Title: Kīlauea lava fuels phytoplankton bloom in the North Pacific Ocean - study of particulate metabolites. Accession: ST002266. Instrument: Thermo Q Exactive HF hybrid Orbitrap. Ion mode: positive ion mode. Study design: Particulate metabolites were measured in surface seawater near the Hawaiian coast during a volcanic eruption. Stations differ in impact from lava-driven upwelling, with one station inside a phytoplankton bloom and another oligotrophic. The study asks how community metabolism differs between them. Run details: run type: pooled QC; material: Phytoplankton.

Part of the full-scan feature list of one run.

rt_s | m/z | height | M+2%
91 | 94.0059 | 3.9e4 | -
92 | 133.9681 | 1.4e5 | -
92 | 169.1272 | 7.7e4 | -
92 | 112.0760 | 5.4e4 | -
92 | 189.0597 | 5.2e4 | -
92 | 113.0170 | 4.8e4 | -
92 | 249.1850 | 4.1e4 | -
93 | 114.9718 | 2.2e5 | -
93 | 286.1280 | 1.1e5 | -
93 | 208.5750 | 5.0e4 | -
93 | 213.1848 | 3.6e4 | -
93 | 223.1073 | 1.6e5 | -
93 | 156.9661 | 1.4e5 | -
93 | 111.5411 | 1.2e5 | -
93 | 213.2826 | 1.0e5 | -
93 | 214.9008 | 9.3e4 | -
93 | 163.0754 | 6.9e4 | -
93 | 120.0810 | 6.1e4 | -
93 | 125.9643 | 6.1e4 | -
93 | 100.0332 | 4.5e4 | -
93 | 241.0294 | 4.5e4 | -
94 | 196.0829 | 5.2e5 | -
94 | 171.0989 | 4.0e5 | -
94 | 130.9665 | 3.4e5 | -
94 | 170.0270 | 9.6e4 | -
94 | 160.0231 | 9.4e4 | -
94 | 181.9883 | 6.3e4 | -
94 | 149.1172 | 5.3e4 | -
94 | 135.9651 | 5.1e4 | -
94 | 151.0614 | 4.9e4 | -
94 | 173.9599 | 4.6e4 | -
94 | 280.1292 | 9.1e4 | -
94 | 228.1052 | 7.3e4 | -
94 | 340.0719 | 3.7e4 | -
94 | 104.1074 | 3.4e4 | -
95 | 167.1067 | 1.1e5 | -
95 | 117.9598 | 1.1e5 | -
95 | 174.9569 | 1.0e5 | -
95 | 99.0141 | 9.9e4 | -
95 | 169.0859 | 7.1e4 | -
95 | 151.9786 | 4.9e4 | -
95 | 294.1793 | 4.8e4 | -
95 | 183.1382 | 4.3e4 | -
95 | 149.0961 | 4.0e4 | -
95 | 197.1537 | 3.6e4 | -
96 | 115.9643 | 2.6e5 | -
96 | 114.4976 | 5.1e4 | -
96 | 203.9980 | 3.9e4 | -
96 | 225.1096 | 3.2e4 | -
97 | 163.0423 | 1.2e5 | -
97 | 169.9976 | 8.3e4 | -
97 | 148.1121 | 6.2e4 | -
97 | 176.9274 | 3.8e4 | -
97 | 171.9594 | 3.4e4 | -
97 | 231.1701 | 2.0e5 | -
97 | 142.0039 | 9.5e4 | -
98 | 328.2330 | 4.7e5 | -
98 | 303.8836 | 1.9e5 | -
98 | 112.9671 | 9.2e4 | -
98 | 111.5212 | 6.4e4 | -
98 | 101.0533 | 4.8e4 | -
98 | 382.8370 | 4.6e4 | -
98 | 152.0707 | 3.6e4 | -
99 | 181.1222 | 6.1e4 | -
99 | 139.9633 | 3.4e4 | -
99 | 125.0711 | 3.3e4 | -
100 | 94.5462 | 2.1e5 | -
100 | 200.9624 | 4.4e4 | -
100 | 314.1809 | 2.0e5 | -
100 | 237.1234 | 1.6e5 | -
100 | 294.1448 | 1.0e5 | -
100 | 360.2231 | 7.3e4 | -
100 | 217.9540 | 5.0e4 | -
100 | 245.9153 | 4.0e4 | -
100 | 169.0088 | 3.8e4 | -
100 | 101.5280 | 3.4e4 | -
100 | 109.0420 | 3.2e4 | -
101 | 319.1363 | 1.4e5 | -
101 | 297.1544 | 7.3e4 | -
101 | 265.1483 | 7.0e4 | -
101 | 213.1099 | 6.7e4 | -
101 | 156.1020 | 4.0e4 | -
102 | 302.1962 | 1.4e5 | -
102 | 267.1339 | 6.8e4 | -
102 | 229.0725 | 5.7e4 | -
102 | 171.1013 | 4.9e4 | -
102 | 135.9701 | 4.0e4 | -
102 | 90.5075 | 3.6e4 | -
103 | 213.9244 | 1.6e5 | -
103 | 128.0707 | 8.7e4 | -
103 | 196.1162 | 7.8e4 | -
103 | 126.9556 | 5.8e4 | -
103 | 192.1383 | 3.4e4 | -
103 | 195.1099 | 1.5e5 | -
103 | 186.9810 | 9.0e4 | -
103 | 245.1358 | 6.4e4 | -
103 | 135.9454 | 3.7e4 | -
103 | 301.8883 | 3.5e4 | -
103 | 309.9390 | 3.3e4 | -
104 | 148.9770 | 6.1e5 | -
